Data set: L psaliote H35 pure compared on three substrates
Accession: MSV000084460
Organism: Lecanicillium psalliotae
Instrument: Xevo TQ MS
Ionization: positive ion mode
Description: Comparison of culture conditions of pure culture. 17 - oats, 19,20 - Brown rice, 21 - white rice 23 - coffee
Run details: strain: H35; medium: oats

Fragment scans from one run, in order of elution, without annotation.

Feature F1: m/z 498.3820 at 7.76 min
m/z:
95.0841, 179.0523, 236.1471, 237.1555, 321.2443, 347.2520, 424.3281, 437.3059, 452.1711, 458.1831, 459.2983, 468.2202, 470.3695, 480.3681, 480.4007, 481.3641, 482.3824, 498.3792
Height:
8, 3, 33, 2, 3, 6, 2, 3, 4, 2, 8, 2, 11, 29, 2, 6, 2, 100

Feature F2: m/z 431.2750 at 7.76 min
m/z:
155.0931, 185.0968, 238.1357, 245.2312, 266.1787, 303.1440, 309.1776, 310.1808, 326.9673, 344.0156, 371.3026, 384.3347, 391.0719, 391.3012, 392.3052, 400.9663, 406.8084, 415.0344
Height:
17, 24, 18, 15, 17, 18, 22, 16, 26, 29, 14, 23, 27, 100, 38, 29, 28, 41

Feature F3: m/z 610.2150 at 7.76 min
m/z:
175.0329, 176.0424, 209.0333, 221.0876, 222.0812, 266.9961, 268.9885, 280.2241, 281.0519, 282.0552, 319.2228, 355.0680, 355.0913, 356.0670, 357.0648, 371.1144, 400.9859, 415.0376
Height:
16, 7, 10, 59, 8, 40, 13, 9, 36, 7, 10, 100, 12, 43, 60, 8, 17, 8

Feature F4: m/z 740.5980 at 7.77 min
m/z:
135.1181, 221.1916, 263.2342, 316.2840, 332.1364, 337.2769, 380.2566, 536.2967, 599.4998, 600.5065, 601.5125, 602.5076, 659.5193, 740.5880
Height:
2, 2, 2, 3, 6, 4, 2, 3, 100, 48, 10, 3, 2, 4

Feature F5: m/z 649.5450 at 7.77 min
m/z:
97.0316, 188.9827, 353.2605, 353.2752, 354.2656, 355.2691, 375.2995, 435.1739, 490.3323, 527.2748, 535.3320, 537.3281, 591.4033, 608.4181, 611.3475, 616.3329, 617.3976, 647.4716
Height:
24, 22, 46, 42, 66, 100, 37, 32, 23, 26, 25, 25, 43, 26, 37, 23, 25, 50

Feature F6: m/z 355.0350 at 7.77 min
m/z:
103.0765, 131.0434, 137.0610, 155.0677, 163.1509, 245.0956, 248.0894, 255.1869, 266.9950, 268.0036, 268.9796, 269.1436, 311.1063, 313.2503, 315.2340, 321.1127, 325.2188, 327.1273
Height:
33, 7, 6, 6, 12, 8, 8, 7, 100, 9, 9, 11, 6, 6, 15, 6, 9, 18

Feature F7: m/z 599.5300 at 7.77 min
m/z:
175.1499, 201.1680, 209.1255, 289.2154, 298.2232, 308.1394, 319.2605, 343.2960, 347.2961, 474.2595, 497.3552, 510.2853, 514.3529, 514.3766, 515.3740, 562.3506, 582.4061, 596.6061
Height:
30, 21, 29, 22, 29, 31, 25, 28, 24, 22, 66, 44, 33, 100, 33, 38, 32, 73

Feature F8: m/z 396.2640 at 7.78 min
m/z:
107.0904, 119.0807, 121.1003, 125.0963, 211.1433, 213.1735, 225.1506, 238.1697, 255.2041, 271.2131, 295.2097, 308.2158, 325.2106, 328.2349, 336.3194, 356.0642, 377.3210, 379.3014
Height:
23, 42, 36, 45, 35, 23, 22, 36, 34, 36, 32, 26, 37, 25, 100, 49, 28, 32

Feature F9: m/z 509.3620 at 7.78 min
m/z:
197.1293, 361.2606, 375.2646, 397.3000, 399.2316, 446.3222, 465.3133, 467.3109, 468.3031, 470.3503, 474.3283, 476.3237, 479.3510, 490.3597, 504.7693, 509.3589
Height:
1, 1, 1, 1, 1, 1, 1, 1, 1, 1, 1, 1, 1, 1, 1, 100

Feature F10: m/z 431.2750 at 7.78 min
m/z:
73.0463, 135.1191, 147.1194, 173.0583, 192.0968, 239.1418, 249.1254, 267.1754, 288.0539, 326.9710, 332.2736, 343.0136, 375.2735, 391.2897, 392.3026, 397.3111, 404.1183, 415.0362
Height:
20, 72, 49, 19, 23, 19, 29, 28, 100, 18, 20, 23, 23, 27, 39, 55, 20, 46

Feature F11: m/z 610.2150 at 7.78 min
m/z:
147.0653, 221.0839, 245.2370, 261.2154, 266.9960, 268.0038, 281.0491, 282.0505, 299.0607, 333.1952, 335.2159, 355.0677, 356.0681, 357.0679, 400.9926, 402.9838, 415.0278, 447.2831
Height:
14, 21, 7, 8, 48, 8, 22, 13, 11, 7, 6, 100, 48, 17, 8, 8, 9, 7

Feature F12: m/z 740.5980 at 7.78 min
m/z:
69.0706, 133.1093, 137.1412, 316.2889, 345.1147, 368.1196, 379.2480, 490.2452, 599.5040, 600.5065, 600.5521, 601.4929, 601.5149, 601.6234, 603.5233, 642.5331, 697.4813, 724.5268
Height:
2, 2, 3, 5, 7, 3, 2, 2, 100, 50, 2, 7, 10, 3, 4, 2, 2, 4

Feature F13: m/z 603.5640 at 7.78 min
m/z:
81.0713, 149.1300, 165.1707, 177.1644, 207.0465, 264.2696, 265.2545, 285.1906, 393.0857, 402.0935, 542.3721, 546.3320, 558.3657, 563.3574, 565.3280, 585.4564, 587.3695, 588.2664
Height:
27, 22, 23, 23, 35, 21, 100, 23, 24, 20, 34, 20, 21, 27, 46, 40, 23, 35

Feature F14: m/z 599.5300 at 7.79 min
m/z:
69.0698, 95.0848, 149.1391, 175.1497, 179.0978, 223.1446, 245.2231, 263.2392, 264.2437, 265.2556, 267.3328, 337.2523, 397.3560, 497.3530, 514.3627, 514.4047, 558.3801, 583.3754
Height:
25, 13, 15, 13, 15, 19, 14, 100, 17, 18, 14, 16, 19, 17, 98, 14, 18, 19

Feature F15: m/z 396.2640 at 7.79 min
m/z:
131.0866, 143.0810, 175.1463, 187.0737, 187.1464, 223.1490, 237.1361, 241.1524, 257.2221, 302.1278, 307.2365, 311.2247, 322.0668, 336.3195, 341.1597, 356.0633, 377.3197, 382.2964
Height:
71, 54, 52, 77, 83, 100, 69, 62, 73, 58, 50, 56, 100, 62, 48, 50, 73, 67

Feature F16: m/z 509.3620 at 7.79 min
m/z:
149.1275, 187.1328, 220.1341, 229.0887, 255.2121, 266.0756, 267.0894, 269.1975, 308.1309, 361.2435, 392.2979, 395.2031, 467.2934, 467.3246, 468.3065, 469.2650, 469.3200, 509.3594
Height:
2, 2, 3, 2, 2, 3, 2, 2, 2, 2, 2, 2, 8, 6, 6, 2, 2, 100

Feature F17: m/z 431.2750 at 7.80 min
m/z:
105.0650, 155.0641, 222.1271, 263.1443, 272.8273, 283.1760, 311.2915, 326.9724, 334.2737, 349.2195, 356.3055, 369.7313, 377.2758, 391.2971, 393.2987, 394.3334, 413.3431, 416.3148
Height:
43, 25, 34, 30, 22, 21, 31, 26, 17, 46, 36, 21, 20, 100, 34, 30, 19, 22

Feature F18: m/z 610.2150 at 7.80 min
m/z:
73.0455, 147.0654, 195.0986, 221.0826, 221.0937, 223.0824, 266.9894, 267.0052, 268.0039, 268.9914, 281.0508, 282.0532, 355.0705, 356.0706, 357.0476, 357.0707, 400.9841, 415.0351
Height:
6, 6, 7, 30, 9, 11, 14, 17, 11, 11, 21, 12, 100, 53, 5, 16, 7, 9

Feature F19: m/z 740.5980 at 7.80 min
m/z:
121.1003, 225.0896, 282.2928, 317.2756, 318.3033, 319.2787, 337.2773, 413.2682, 473.3073, 599.4284, 599.5043, 600.2277, 600.5079, 601.5164, 602.5065, 699.4103
Height:
2, 2, 3, 2, 2, 7, 3, 2, 4, 3, 100, 3, 37, 8, 3, 4

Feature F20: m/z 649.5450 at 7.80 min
m/z:
99.0464, 215.1229, 223.1422, 274.0509, 298.0819, 317.2113, 322.2466, 335.2616, 337.2756, 353.2747, 391.2941, 407.3267, 451.2910, 524.2482, 536.3376, 607.1648, 608.4368, 623.3542
Height:
71, 37, 52, 45, 34, 55, 39, 44, 32, 32, 32, 34, 45, 37, 100, 42, 35, 50

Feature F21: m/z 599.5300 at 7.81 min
m/z:
81.0696, 99.0843, 133.1068, 149.1318, 161.1286, 163.1425, 172.0988, 223.1407, 242.0868, 245.2272, 265.2493, 319.2559, 337.2789, 358.3197, 418.1067, 492.3985, 543.4727, 581.3703
Height:
47, 69, 88, 65, 43, 92, 46, 45, 73, 65, 53, 100, 72, 77, 77, 95, 73, 47

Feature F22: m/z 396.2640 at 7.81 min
m/z:
175.1513, 187.1535, 211.1489, 224.1441, 229.1854, 239.1737, 251.1813, 269.1911, 271.1995, 283.2331, 293.2229, 297.2172, 311.2379, 340.0529, 341.0205, 377.3125, 378.3325, 379.3183
Height:
25, 82, 46, 26, 32, 45, 34, 39, 43, 25, 76, 27, 75, 71, 27, 100, 32, 39

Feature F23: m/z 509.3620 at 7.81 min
m/z:
228.1841, 248.1007, 284.2704, 315.2092, 368.2151, 453.3253, 463.2803, 467.2911, 467.3144, 468.3026, 468.3272, 470.3255, 472.4309, 491.0760, 492.3311, 492.3558, 493.2766, 494.3656
Height:
6, 11, 11, 6, 27, 6, 7, 18, 100, 21, 54, 15, 10, 6, 18, 7, 6, 13

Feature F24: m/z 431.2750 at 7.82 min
m/z:
121.0586, 141.0047, 167.1048, 224.1566, 227.1365, 251.1447, 267.1709, 283.2033, 321.2236, 327.9730, 372.1679, 389.1870, 389.2364, 391.0851, 391.3031, 392.1010, 392.2670, 392.2905
Height:
31, 36, 36, 49, 34, 41, 50, 31, 64, 29, 38, 47, 33, 43, 62, 100, 29, 28

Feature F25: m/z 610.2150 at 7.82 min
m/z:
73.0451, 85.0594, 207.0271, 221.0846, 222.0824, 266.9973, 267.9990, 281.0486, 333.2060, 355.0705, 356.0748, 357.0547, 357.0747, 400.9856, 415.0360, 416.0346, 417.0320, 610.2165
Height:
7, 5, 6, 30, 9, 36, 9, 38, 7, 100, 51, 11, 13, 18, 12, 9, 6, 11

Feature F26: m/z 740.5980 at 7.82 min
m/z:
123.1175, 135.1110, 146.0321, 319.2571, 367.2852, 413.2880, 414.2897, 473.2986, 474.4803, 534.3081, 575.4757, 599.5017, 600.5071, 600.7361, 601.5096, 614.2632, 679.3923, 724.4846
Height:
3, 4, 3, 3, 3, 3, 3, 3, 7, 5, 9, 100, 46, 4, 13, 3, 4, 3

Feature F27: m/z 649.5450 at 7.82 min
m/z:
93.0658, 147.1153, 165.0913, 257.0483, 293.2288, 295.2172, 337.2802, 356.2694, 380.3960, 394.2628, 449.0963, 509.3669, 535.3348, 549.4132, 594.4035, 609.3866, 611.3939, 612.5188
Height:
57, 51, 71, 37, 82, 45, 35, 100, 42, 65, 37, 38, 86, 37, 83, 40, 38, 46

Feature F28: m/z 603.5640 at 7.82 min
m/z:
95.0868, 175.1172, 184.1164, 209.1533, 247.2392, 253.1464, 265.2520, 265.2729, 313.2749, 384.3360, 403.3920, 440.2831, 446.2209, 464.0734, 492.0829, 529.5113, 565.3066, 570.4201
Height:
29, 29, 52, 35, 65, 42, 96, 77, 39, 63, 29, 32, 45, 33, 52, 44, 100, 30

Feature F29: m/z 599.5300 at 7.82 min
m/z:
79.1150, 80.0552, 89.0566, 93.0704, 99.0831, 147.1088, 189.1641, 245.2179, 247.2059, 263.2495, 276.2699, 337.2758, 355.3119, 380.2908, 399.3478, 543.4840, 558.3560, 587.3903
Height:
33, 37, 38, 41, 45, 34, 77, 49, 37, 35, 38, 33, 43, 51, 34, 100, 41, 92

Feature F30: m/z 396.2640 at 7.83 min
m/z:
114.0404, 130.0769, 131.0845, 177.1374, 181.1120, 183.1067, 199.1520, 240.1790, 251.1819, 269.1450, 269.1937, 293.2179, 293.2336, 297.2324, 311.2423, 325.2903, 377.3099, 377.3278
Height:
72, 59, 62, 55, 99, 87, 68, 87, 55, 93, 59, 56, 50, 55, 96, 59, 100, 80

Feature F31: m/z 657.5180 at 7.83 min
m/z:
319.2224, 379.2457, 380.2513, 579.4459, 597.4501, 598.4518, 599.4620, 639.4546
Height:
13, 100, 19, 7, 51, 19, 7, 7

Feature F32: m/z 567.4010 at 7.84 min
m/z:
276.2728, 437.3154, 465.3042, 467.3179, 510.2900, 548.5101, 549.3628
Height:
100, 85, 51, 73, 51, 62, 69

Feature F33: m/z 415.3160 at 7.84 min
m/z:
61.0131, 72.0447, 78.0339, 95.0851, 97.0997, 102.0378, 149.0691, 149.0784, 178.1282, 260.1627, 296.2921, 296.3055, 327.9756, 338.3081, 339.3132, 340.3222, 368.3366, 397.3131
Height:
3, 5, 2, 2, 3, 7, 10, 9, 2, 2, 10, 7, 2, 100, 22, 3, 2, 3

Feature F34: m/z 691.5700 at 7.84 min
m/z:
227.1129, 275.0822, 279.2484, 320.2341, 335.1319, 353.2292, 354.1527, 382.2590, 395.1705, 409.2592, 410.2606, 413.1820, 434.3162, 615.3782, 633.3835, 647.2364, 652.3616, 677.2584
Height:
20, 16, 17, 23, 18, 100, 22, 51, 31, 37, 51, 21, 23, 29, 19, 33, 60, 20

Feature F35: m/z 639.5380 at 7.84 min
m/z:
234.1315, 239.1841, 246.0792, 248.0839, 250.1715, 263.2379, 279.2254, 344.2607, 359.2126, 375.2916, 376.3109, 377.3172, 407.3388, 445.3130, 563.5115, 599.2958, 600.3685, 623.3486
Height:
22, 30, 100, 20, 33, 17, 21, 17, 17, 44, 27, 49, 23, 27, 31, 31, 20, 21

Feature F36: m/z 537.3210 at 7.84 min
m/z:
133.0881, 207.0458, 262.2626, 264.2617, 281.0499, 282.0618, 282.2787, 284.0474, 326.9668, 327.2033, 345.9872, 415.0300, 416.0273, 495.3331, 495.3548, 497.3450, 499.3404, 499.4203
Height:
12, 12, 22, 32, 95, 64, 67, 20, 26, 20, 14, 27, 18, 45, 38, 14, 100, 23

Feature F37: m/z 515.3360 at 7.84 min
m/z:
155.0866, 262.2520, 311.0905, 326.9575, 347.1336, 347.1443, 387.2199, 403.1971, 403.2115, 404.1949, 405.2236, 443.2717, 459.2648, 460.2601, 460.3669, 461.2851, 477.2908, 477.3339
Height:
13, 26, 15, 10, 15, 28, 30, 67, 27, 15, 15, 20, 61, 16, 16, 27, 16, 100

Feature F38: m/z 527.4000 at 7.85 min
m/z:
132.0489, 142.0837, 159.0544, 214.1740, 261.1267, 262.1285, 269.1936, 295.1482, 313.2726, 357.0724, 416.2305, 454.3214, 485.3191, 487.2811, 487.3291, 498.3692, 499.3441, 508.3800
Height:
34, 16, 23, 16, 100, 35, 44, 19, 26, 22, 16, 17, 27, 27, 17, 24, 19, 18

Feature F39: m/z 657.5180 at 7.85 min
m/z:
319.2249, 379.2454, 380.2480, 579.4357, 597.4481, 598.4481, 639.4609
Height:
17, 100, 18, 5, 45, 14, 8

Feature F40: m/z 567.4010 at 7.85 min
m/z:
133.0952, 139.1124, 284.3024, 324.0634, 357.2727, 368.0787, 437.3060, 465.2753, 493.3293, 522.3547, 525.3409, 526.3313, 526.3672, 528.3199, 529.3425, 534.4949, 549.3679, 550.3648
Height:
24, 44, 26, 30, 38, 32, 28, 24, 38, 28, 43, 34, 30, 42, 100, 35, 71, 25

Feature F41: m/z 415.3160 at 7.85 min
m/z:
81.0724, 102.0358, 149.0718, 219.8648, 296.2899, 296.3049, 297.2953, 314.0565, 326.2760, 328.9355, 338.3058, 338.3297, 339.2968, 339.3158, 340.3152, 376.3115, 400.3164, 400.9881
Height:
4, 8, 15, 4, 9, 5, 4, 4, 5, 4, 100, 11, 10, 12, 5, 4, 6, 6

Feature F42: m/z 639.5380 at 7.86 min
m/z:
70.0750, 162.0908, 172.1202, 185.1016, 195.0571, 200.0729, 213.0636, 246.0790, 248.0811, 264.0294, 266.0911, 350.2910, 407.3568, 419.1483, 445.3170, 491.3016, 607.3856, 621.4696
Height:
18, 30, 18, 16, 18, 16, 19, 100, 15, 20, 21, 15, 18, 18, 14, 20, 15, 15

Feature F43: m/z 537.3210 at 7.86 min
m/z:
147.0631, 149.0459, 190.1640, 223.0633, 262.2499, 281.0516, 281.3130, 282.2757, 283.0485, 408.7790, 416.0414, 495.3273, 495.3457, 496.3545, 497.3414, 499.3394, 499.3766, 504.1003
Height:
10, 9, 11, 7, 34, 22, 7, 8, 7, 9, 18, 28, 24, 16, 10, 100, 11, 10

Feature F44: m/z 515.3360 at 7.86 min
m/z:
262.2535, 387.2043, 387.2222, 389.1817, 403.2053, 404.2031, 404.2221, 405.2279, 443.2632, 447.3204, 458.2857, 459.2512, 459.2732, 461.2773, 477.3338, 477.5591, 478.3359, 515.3427
Height:
4, 14, 7, 4, 11, 8, 3, 7, 7, 5, 4, 4, 6, 6, 100, 4, 13, 12

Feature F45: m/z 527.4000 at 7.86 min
m/z:
133.0975, 185.9531, 215.1196, 261.1233, 274.2453, 326.3151, 338.2999, 392.2995, 423.3256, 428.2545, 446.4021, 484.1908, 485.3100, 486.3158, 490.2918, 491.3349, 497.3156, 509.2208
Height:
27, 23, 36, 69, 40, 26, 35, 23, 71, 91, 96, 27, 46, 26, 100, 24, 49, 27

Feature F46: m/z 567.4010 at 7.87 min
m/z:
179.1112, 203.1215, 277.1859, 303.2441, 312.0958, 367.0722, 375.3035, 437.3127, 438.3279, 464.2657, 493.3186, 528.2990, 529.2667, 535.2975, 536.1717, 548.5023, 549.5035, 565.8499
Height:
28, 90, 33, 100, 26, 51, 22, 47, 22, 28, 43, 34, 26, 26, 33, 46, 28, 22

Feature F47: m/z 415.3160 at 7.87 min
m/z:
95.0897, 126.0975, 131.0638, 149.0758, 150.0802, 247.1389, 253.1909, 254.9591, 267.2718, 284.2938, 293.1442, 315.2664, 326.9654, 335.2402, 338.3060, 339.3046, 345.3020, 401.3477
Height:
6, 7, 8, 16, 16, 32, 24, 11, 13, 14, 9, 27, 7, 7, 100, 31, 8, 9

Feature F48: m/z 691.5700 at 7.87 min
m/z:
191.1759, 316.0840, 339.2542, 339.2847, 353.2094, 353.2292, 354.2462, 409.2607, 410.2604, 414.3142, 445.3760, 551.4938, 552.5000, 592.4133, 601.2775, 650.3701, 675.4087, 689.4886
Height:
14, 18, 100, 52, 16, 54, 22, 31, 22, 22, 17, 15, 42, 14, 14, 18, 21, 28

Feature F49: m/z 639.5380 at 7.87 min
m/z:
123.1192, 135.0782, 207.1192, 213.0606, 246.0782, 246.2345, 249.0780, 249.0942, 261.0816, 267.1756, 280.2102, 283.2610, 289.2159, 296.2928, 344.2557, 445.3153, 476.3308, 599.3784
Height:
27, 29, 21, 67, 100, 37, 25, 50, 21, 23, 27, 27, 20, 25, 39, 23, 48, 30

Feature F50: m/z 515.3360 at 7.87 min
m/z:
262.2575, 320.1467, 371.2179, 403.2100, 405.2294, 447.3282, 460.3589, 461.2796, 461.3676, 462.2732, 462.3664, 475.3997, 476.3038, 477.3330, 477.3741, 477.5429, 478.3335, 483.3394
Height:
6, 6, 5, 6, 6, 13, 6, 4, 5, 3, 8, 3, 4, 100, 4, 3, 6, 3

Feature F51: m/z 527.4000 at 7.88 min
m/z:
147.0762, 175.1480, 224.1658, 261.1237, 281.0610, 284.2707, 290.1998, 313.1490, 393.3003, 402.3146, 427.2610, 487.3197, 490.2969, 495.3180, 496.3250, 508.3204, 512.4577, 527.4070
Height:
37, 38, 71, 58, 35, 41, 29, 29, 55, 100, 35, 43, 74, 40, 42, 53, 36, 86

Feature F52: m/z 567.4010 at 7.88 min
m/z:
134.0585, 170.1494, 174.1084, 209.1411, 245.1782, 297.0845, 331.1744, 368.0825, 437.3121, 461.3362, 493.2990, 525.3406, 527.3452, 528.3368, 529.3344, 548.5456, 550.3776, 551.3352
Height:
37, 100, 26, 37, 37, 23, 25, 32, 25, 20, 30, 51, 66, 25, 52, 35, 58, 25

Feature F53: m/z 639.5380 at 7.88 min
m/z:
215.1497, 246.0785, 248.0857, 249.0971, 300.1916, 335.2775, 339.3010, 372.2296, 471.2272, 473.1758, 521.3994, 523.3318, 553.3082, 575.4831, 590.4778, 593.3685, 600.3418, 601.3228
Height:
18, 100, 15, 19, 18, 16, 15, 16, 22, 27, 17, 15, 18, 19, 17, 15, 27, 20

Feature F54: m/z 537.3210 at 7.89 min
m/z:
147.0700, 262.2496, 263.2575, 278.1558, 282.2745, 282.2949, 283.2856, 318.7905, 319.8028, 406.3079, 430.2798, 471.3490, 495.3262, 495.3463, 496.3255, 497.3383, 499.3438, 518.4980
Height:
15, 88, 51, 24, 100, 22, 29, 17, 20, 14, 14, 20, 18, 86, 18, 19, 26, 35

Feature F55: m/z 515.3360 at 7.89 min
m/z:
99.0433, 236.1715, 237.1632, 262.2532, 347.1379, 387.2091, 413.2870, 423.3277, 460.2727, 461.3568, 474.2670, 475.2721, 475.3168, 476.3320, 477.3336, 478.3390, 478.3731, 515.3430
Height:
5, 7, 6, 14, 8, 8, 6, 7, 6, 5, 6, 5, 22, 6, 100, 29, 14, 38

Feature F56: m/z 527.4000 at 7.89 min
m/z:
99.0582, 131.0802, 194.0913, 199.1527, 219.1690, 239.1445, 283.2563, 335.2758, 355.1799, 363.1796, 374.2992, 377.3046, 385.3231, 401.2040, 403.2460, 466.3857, 488.2910, 496.3128
Height:
41, 62, 51, 35, 31, 30, 40, 47, 42, 60, 41, 45, 63, 31, 67, 100, 32, 46

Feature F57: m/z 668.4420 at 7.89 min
m/z:
79.9830, 160.0165, 183.1214, 223.1532, 251.1804, 279.2137, 283.2535, 292.0796, 293.0835, 293.2254, 294.0980, 319.2136, 377.3084, 377.3244, 378.3105, 378.3257, 433.3177, 488.8043
Height:
7, 8, 6, 8, 11, 6, 5, 100, 14, 8, 5, 8, 28, 82, 9, 30, 6, 7

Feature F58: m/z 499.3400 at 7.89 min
m/z:
144.1023, 209.1214, 236.1431, 236.1541, 237.1508, 373.2559, 386.2677, 439.3233, 440.3125, 461.3076, 462.3032, 480.3669, 481.3311, 481.3773, 482.3398, 482.3750, 483.3903, 499.3371
Height:
3, 1, 4, 5, 2, 1, 1, 3, 2, 3, 1, 9, 5, 4, 2, 3, 1, 100

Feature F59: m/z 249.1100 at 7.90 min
m/z:
81.0711, 142.0809, 157.0988, 158.0993, 181.0955, 183.1180, 195.1175, 196.1207, 207.1178, 208.1143, 208.1253, 209.0212, 211.0504, 223.1413, 234.1398, 237.1711, 246.1277, 247.1164
Height:
36, 23, 37, 23, 100, 40, 50, 80, 77, 30, 64, 22, 30, 23, 51, 60, 26, 55

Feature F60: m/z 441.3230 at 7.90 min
m/z:
81.0685, 115.0714, 133.0996, 189.1188, 203.1414, 230.1597, 238.1796, 249.1604, 265.1599, 267.1672, 283.1725, 295.2014, 297.2305, 356.2957, 358.2420, 397.0699, 401.2918, 409.3081
Height:
67, 21, 17, 25, 23, 22, 20, 23, 25, 23, 46, 20, 18, 20, 39, 18, 46, 100
